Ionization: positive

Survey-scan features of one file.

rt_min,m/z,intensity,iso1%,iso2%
4.08,623.359,4.7e4,46,-
4.08,518.153,4.4e4,-,-
4.08,528.668,4.1e4,-,-
4.08,522.648,3.8e4,-,-
4.08,630.988,3.8e4,-,-
4.08,612.385,3.2e4,-,-
4.08,623.758,3.2e4,-,-
4.08,635.366,3.0e4,56,-
4.08,515.141,2.9e4,67,-
4.08,518.322,2.7e4,-,-
4.08,522.476,2.4e4,-,-
4.08,623.160,2.3e4,-,-
4.08,520.007,2.3e4,74,-
4.08,607.172,2.2e4,-,-
4.08,480.278,1.7e4,-,-
4.08,626.982,6.0e4,65,-
4.08,627.187,5.4e4,-,-
4.08,521.653,5.3e4,-,-
4.08,784.717,4.7e4,-,-
4.08,783.979,4.6e4,-,-
4.08,784.469,4.3e4,88,-
4.08,527.509,4.2e4,-,-
4.08,632.363,4.1e4,-,-
4.08,527.672,4.0e4,-,-
4.08,524.668,3.8e4,55,-
4.08,632.162,3.4e4,52,-
4.08,529.815,3.0e4,141,-
4.08,526.150,2.9e4,-,-
4.08,634.366,2.6e4,-,-
4.08,524.502,2.3e4,92,-
4.08,632.764,2.2e4,-,-
4.08,516.318,1.8e4,-,-
4.08,846.780,1.8e4,141,-
4.09,635.790,5.9e4,-,-
4.09,640.592,5.8e4,-,-
4.09,536.008,5.6e4,-,-
4.09,634.999,5.6e4,-,-
4.09,525.494,5.5e4,-,-
4.09,629.996,4.7e4,-,-
4.09,795.727,4.7e4,-,-
4.09,635.990,4.6e4,-,-
4.09,525.324,4.6e4,99,-
4.09,532.010,4.4e4,-,-
4.09,534.677,3.9e4,134,-
4.09,639.795,3.5e4,-,-
4.09,641.368,3.5e4,-,-
4.09,527.147,2.5e4,-,-
4.09,525.148,2.3e4,-,-
4.09,788.983,2.2e4,-,-
4.09,644.170,2.0e4,-,-
4.09,796.964,1.9e4,-,-
4.09,643.168,1.8e4,-,-
4.09,804.754,5.6e4,-,-
4.09,532.664,5.2e4,93,-
4.09,537.155,5.1e4,75,-
4.09,533.658,5.1e4,-,-
4.09,543.338,5.1e4,-,-
4.09,649.394,4.9e4,-,-
4.09,537.323,4.8e4,61,-
4.09,641.182,4.3e4,-,-
4.09,647.609,4.2e4,-,-
4.09,640.969,3.8e4,44,-
4.09,624.585,3.5e4,-,-
4.09,648.601,3.5e4,-,-
4.09,643.399,3.4e4,-,-
4.09,806.978,3.2e4,-,-
4.09,650.375,2.2e4,-,-
4.09,530.648,1.9e4,-,-
4.09,545.311,1.8e4,-,-
4.09,538.662,1.8e4,-,-
4.09,640.767,1.7e4,-,-
4.09,645.172,1.5e4,-,-
4.10,644.592,6.0e4,-,-
4.10,540.000,6.0e4,81,-
4.10,652.607,5.9e4,-,-
4.10,540.999,5.4e4,-,-
4.10,542.017,5.2e4,99,-
4.10,541.162,4.3e4,-,-
4.10,636.792,4.2e4,-,-
4.10,657.408,3.9e4,-,-
4.10,653.197,3.5e4,-,-
4.10,539.174,3.5e4,138,-
4.10,636.992,3.3e4,-,-
4.10,650.172,3.2e4,-,-
4.10,645.370,2.7e4,-,-
4.10,541.656,2.6e4,-,-
4.10,811.494,2.6e4,-,-
4.10,547.836,2.6e4,-,-
4.10,540.659,2.6e4,-,-
4.10,555.315,2.5e4,-,-
4.10,660.783,2.3e4,-,-
4.10,660.583,2.1e4,-,-
4.10,652.977,2.1e4,-,-
4.10,815.011,6.1e4,153,-
4.10,653.399,6.0e4,-,-
4.10,551.506,5.5e4,106,-
4.10,548.333,5.5e4,53,-
4.10,558.843,5.3e4,123,-
4.10,817.734,4.9e4,-,-
4.10,658.200,4.6e4,-,-
4.10,658.783,4.0e4,-,-
4.10,551.831,4.0e4,150,-
4.10,542.666,3.7e4,-,-
4.10,546.519,3.5e4,84,-
4.10,645.797,3.3e4,-,-
4.10,535.331,3.1e4,-,-
4.10,550.840,2.9e4,-,-
4.10,658.980,2.8e4,-,-
4.10,651.394,2.4e4,-,-
4.10,820.479,2.2e4,-,-
4.10,671.389,2.2e4,-,-
4.10,552.815,2.1e4,-,-
4.11,826.010,5.8e4,144,-
4.11,559.338,5.3e4,-,-
4.11,667.588,5.2e4,-,-
4.11,667.386,4.6e4,40,-
4.11,828.007,3.8e4,-,-
4.11,656.407,3.7e4,-,-
4.11,555.841,3.7e4,-,-
4.11,548.162,3.6e4,80,-
4.11,670.790,3.4e4,-,-
4.11,549.163,3.4e4,-,-
4.11,654.601,3.2e4,-,-
4.11,552.665,3.1e4,94,-
4.11,658.581,3.1e4,-,-
4.11,658.382,2.4e4,-,-
4.11,662.983,2.2e4,-,-
4.11,556.318,2.0e4,-,-
4.12,561.354,5.9e4,-,-
4.12,566.505,5.6e4,-,-
4.12,670.217,5.6e4,-,-
4.12,676.393,5.2e4,65,-
4.12,561.181,4.9e4,98,-
4.12,675.809,4.8e4,-,-
4.12,838.258,4.6e4,145,-
4.12,837.021,4.4e4,-,-
4.12,667.789,3.9e4,-,-
4.12,659.801,3.9e4,-,-
4.12,665.220,3.7e4,-,-
4.12,676.191,3.4e4,-,-
4.12,839.749,3.2e4,-,-
4.12,679.595,2.9e4,-,-
4.12,676.590,2.8e4,-,-
4.12,567.323,2.2e4,-,-
4.12,563.820,1.8e4,-,-
4.12,678.823,6.0e4,-,-
4.12,679.024,5.5e4,-,-
4.12,568.854,5.4e4,-,-
4.12,573.843,5.1e4,-,-
4.12,568.532,4.6e4,-,-
4.12,849.267,4.4e4,135,-
4.12,572.853,4.4e4,-,-
4.12,560.345,4.3e4,80,-
4.12,560.171,4.2e4,83,-
4.12,848.024,4.1e4,-,-
4.12,670.412,3.7e4,-,-
4.12,679.418,3.6e4,-,-
4.12,557.344,3.5e4,-,-
4.12,850.018,3.4e4,-,-
4.12,563.671,3.4e4,-,-
4.12,562.674,3.4e4,166,-
4.12,850.758,3.1e4,-,-
4.12,577.331,3.1e4,-,-
4.12,680.394,2.2e4,-,-
4.12,494.301,2.1e4,-,-
4.12,680.593,2.1e4,-,-
4.12,570.827,1.9e4,-,-
4.12,681.394,1.8e4,-,-
4.13,577.186,6.0e4,57,-
4.13,860.524,5.8e4,60,-
4.13,860.276,4.4e4,126,-
4.13,581.513,4.0e4,-,-
4.13,685.197,4.0e4,-,-
4.13,584.835,3.9e4,61,-
4.13,583.836,3.9e4,-,-
4.13,859.030,3.2e4,-,-
4.13,861.762,3.0e4,-,-
4.13,685.395,2.9e4,-,-
4.13,578.332,2.7e4,-,-
4.13,681.019,2.5e4,-,-
4.13,855.521,2.2e4,-,-
4.13,588.522,6.1e4,-,-
4.13,871.533,6.0e4,-,-
4.13,583.194,5.3e4,-,-
4.13,575.184,4.8e4,-,-
4.13,696.635,4.8e4,-,-
4.13,687.628,4.3e4,-,-
4.13,701.431,3.8e4,-,-
4.13,598.343,3.8e4,-,-
4.13,871.282,3.7e4,135,-
4.13,574.676,3.4e4,-,-
4.13,682.825,3.1e4,-,-
4.13,582.537,3.0e4,-,-
4.13,588.334,2.6e4,-,-
4.13,689.621,2.6e4,-,-
4.14,591.191,5.0e4,161,-
4.14,882.536,5.0e4,-,-
4.14,595.842,4.7e4,69,-
4.14,265.166,4.6e4,-,-
4.14,590.546,4.6e4,-,-
4.14,702.225,3.9e4,-,-
4.14,710.238,3.8e4,-,-
4.14,870.036,3.6e4,-,-
4.14,599.344,3.4e4,-,-
4.14,691.632,3.3e4,-,-
4.14,589.337,2.8e4,92,-
4.14,703.006,2.6e4,-,-
4.14,702.805,2.6e4,-,-
4.14,702.609,2.4e4,-,-
4.14,881.297,6.0e4,-,-
4.14,717.853,5.9e4,-,-
4.14,585.037,5.1e4,-,-
4.14,582.354,5.0e4,-,-
4.14,893.542,5.0e4,-,-
4.14,592.362,4.9e4,93,-
4.14,592.186,4.6e4,99,-
4.14,592.529,4.6e4,-,-
4.14,882.289,4.0e4,118,-
4.14,593.188,3.7e4,-,-
4.14,711.413,3.6e4,-,-
4.14,133.085,3.2e4,-,-
4.14,892.052,3.1e4,157,-
4.14,881.047,3.0e4,-,-
4.14,309.192,3.0e4,-,-
4.14,199.125,3.0e4,-,-
4.14,606.846,2.8e4,-,-
4.14,711.813,2.4e4,-,-
4.14,516.311,2.3e4,-,-
4.15,727.654,6.1e4,-,-
4.15,603.365,5.3e4,100,-
4.15,719.236,5.2e4,-,-
4.15,892.300,5.1e4,63,-
4.15,726.054,4.7e4,-,-
4.15,612.203,4.4e4,-,-
4.15,265.163,4.3e4,-,-
4.15,177.112,4.1e4,-,-
4.15,600.050,4.0e4,-,-
4.15,606.694,3.8e4,-,-
4.15,589.528,3.5e4,-,-
4.15,893.292,3.0e4,134,-
4.15,503.308,2.8e4,-,-
4.15,603.846,2.6e4,-,-
4.15,604.555,2.6e4,-,-
4.15,721.421,2.4e4,-,-
4.15,287.180,2.3e4,-,-
4.15,726.659,6.1e4,-,-
4.15,736.448,5.7e4,-,-
4.15,605.375,5.6e4,122,-
4.15,903.309,5.3e4,65,-
4.15,606.554,5.2e4,-,-
4.15,605.203,4.7e4,-,-
4.15,904.549,4.5e4,-,-
4.15,903.562,4.5e4,-,-
4.15,728.043,4.3e4,-,-
4.15,904.800,4.3e4,-,-
4.15,915.558,4.2e4,-,-
4.15,723.442,3.7e4,-,-
4.15,735.659,2.9e4,-,-
4.15,714.437,2.8e4,-,-
4.15,619.709,2.7e4,-,-
4.15,611.200,2.7e4,-,-
4.15,524.611,2.6e4,-,-
4.15,610.353,2.6e4,-,-
4.15,525.890,2.6e4,-,-
4.15,729.423,2.5e4,-,-
4.15,525.177,2.2e4,-,-
4.15,612.353,2.1e4,-,-
4.15,287.177,1.9e4,-,-
4.15,450.276,1.8e4,-,-
4.16,613.057,5.9e4,-,-
4.16,737.249,5.6e4,-,-
4.16,615.385,5.5e4,-,-
4.16,735.461,5.5e4,-,-
4.16,744.657,5.3e4,64,-
4.16,914.568,4.7e4,-,-
4.16,614.558,4.5e4,-,-
4.16,530.909,4.3e4,-,-
4.16,531.609,3.9e4,52,-
4.16,612.561,3.8e4,-,-
4.16,734.860,3.7e4,-,-
4.16,607.700,3.3e4,-,-
4.16,621.563,3.3e4,93,-
4.16,621.358,3.0e4,-,-
4.16,745.457,3.0e4,-,-
4.16,619.860,2.9e4,-,-
4.16,601.379,2.9e4,-,-
4.16,740.458,2.7e4,-,-
4.16,530.758,2.6e4,-,-
4.16,532.467,2.4e4,-,-
4.16,524.758,2.3e4,-,-
4.16,631.570,5.7e4,-,-
4.16,604.368,5.0e4,-,-
4.16,221.138,5.0e4,-,-
4.16,745.258,4.6e4,-,-
4.16,753.071,4.5e4,-,-
4.16,543.624,4.5e4,-,-
4.16,627.392,4.5e4,-,-
4.16,534.763,4.4e4,-,-
4.16,925.319,4.4e4,70,-
4.16,744.267,4.4e4,-,-
4.16,925.572,4.4e4,-,-
4.16,754.063,4.3e4,-,-
4.16,537.911,4.3e4,-,-
4.16,243.152,4.2e4,-,-
4.16,544.337,4.0e4,-,-
4.16,926.560,3.8e4,-,-
4.16,620.563,3.7e4,-,-
4.16,746.255,3.6e4,-,-
4.16,743.663,3.4e4,-,-
4.16,532.326,3.3e4,-,-
4.16,544.767,3.3e4,-,-
4.16,627.863,3.0e4,-,-
4.16,628.708,2.9e4,-,-
4.16,635.866,2.2e4,-,-
4.16,758.460,2.2e4,-,-
4.16,472.288,1.9e4,-,-
4.17,634.729,6.0e4,-,-
4.17,639.557,5.5e4,86,-
4.17,762.467,5.4e4,-,-
4.17,623.389,4.8e4,-,-
4.17,544.192,4.7e4,-,-
4.17,635.073,4.6e4,-,-
4.17,543.480,4.5e4,-,-
4.17,753.464,4.5e4,-,-
4.17,625.711,4.3e4,92,-
4.17,936.332,4.2e4,66,-
4.17,544.901,4.2e4,-,-
4.17,538.614,4.1e4,-,-
4.17,936.579,4.0e4,-,-
4.17,635.217,3.9e4,161,-
4.17,538.328,3.8e4,-,-
4.17,543.769,3.6e4,-,-
4.17,752.467,3.6e4,-,-
4.17,537.047,3.6e4,-,-
4.17,634.214,3.6e4,-,-
4.17,537.759,3.4e4,-,-
4.17,937.566,3.4e4,-,-
4.17,619.060,3.3e4,-,-
4.17,544.479,3.3e4,-,-
4.17,636.367,3.2e4,-,-
4.17,550.069,3.1e4,-,-
4.17,545.046,2.9e4,-,-
4.17,541.611,2.9e4,-,-
4.17,544.050,2.9e4,-,-
4.17,547.626,2.6e4,-,-
4.17,534.612,2.3e4,-,-
4.17,542.611,2.2e4,-,-
4.17,763.861,2.0e4,-,-
4.17,541.334,1.7e4,-,-
4.17,459.282,1.7e4,-,-
4.17,642.233,5.6e4,-,-
4.17,550.627,5.0e4,-,-
4.17,761.880,5.0e4,-,-
4.17,642.077,4.9e4,-,-
4.17,550.486,4.8e4,-,-
4.17,762.868,4.7e4,-,-
4.17,640.217,4.6e4,-,-
4.17,550.339,4.0e4,-,-
4.17,767.471,4.0e4,-,-
4.17,762.272,3.9e4,-,-
4.17,637.397,3.9e4,-,-
4.17,947.589,3.9e4,-,-
4.17,638.895,3.8e4,-,-
4.17,629.053,3.8e4,-,-
4.17,549.627,3.6e4,-,-
4.17,636.716,3.6e4,-,-
4.17,547.481,3.5e4,-,-
4.17,947.334,3.3e4,82,-
4.17,556.348,3.1e4,-,-
4.17,551.191,3.1e4,-,-
4.17,948.575,3.1e4,-,-
4.17,948.827,2.9e4,-,-
4.17,959.826,2.7e4,-,-
4.17,772.068,2.5e4,-,-
4.17,763.260,2.4e4,-,-
4.17,553.485,2.4e4,-,-
4.17,541.191,2.1e4,-,-
4.18,635.391,5.8e4,124,-
4.18,770.281,5.7e4,-,-
4.18,780.277,5.4e4,-,-
4.18,650.232,5.4e4,57,-
4.18,553.629,5.0e4,-,-
4.18,555.927,5.0e4,-,-
4.18,644.738,5.0e4,-,-
4.18,556.205,4.8e4,-,-
4.18,553.773,4.7e4,-,-
4.18,642.724,4.7e4,-,-
4.18,643.722,4.7e4,-,-
4.18,771.674,4.3e4,-,-
4.18,563.344,4.2e4,-,-
4.18,771.076,4.0e4,-,-
4.18,642.891,3.8e4,-,-
4.18,772.268,3.7e4,-,-
4.18,641.223,3.7e4,-,-
4.18,770.682,3.7e4,-,-
4.18,649.398,3.4e4,119,-
4.18,628.047,3.3e4,-,-
4.18,959.580,3.0e4,-,-
4.18,650.375,2.9e4,-,-
4.18,564.053,2.8e4,-,-
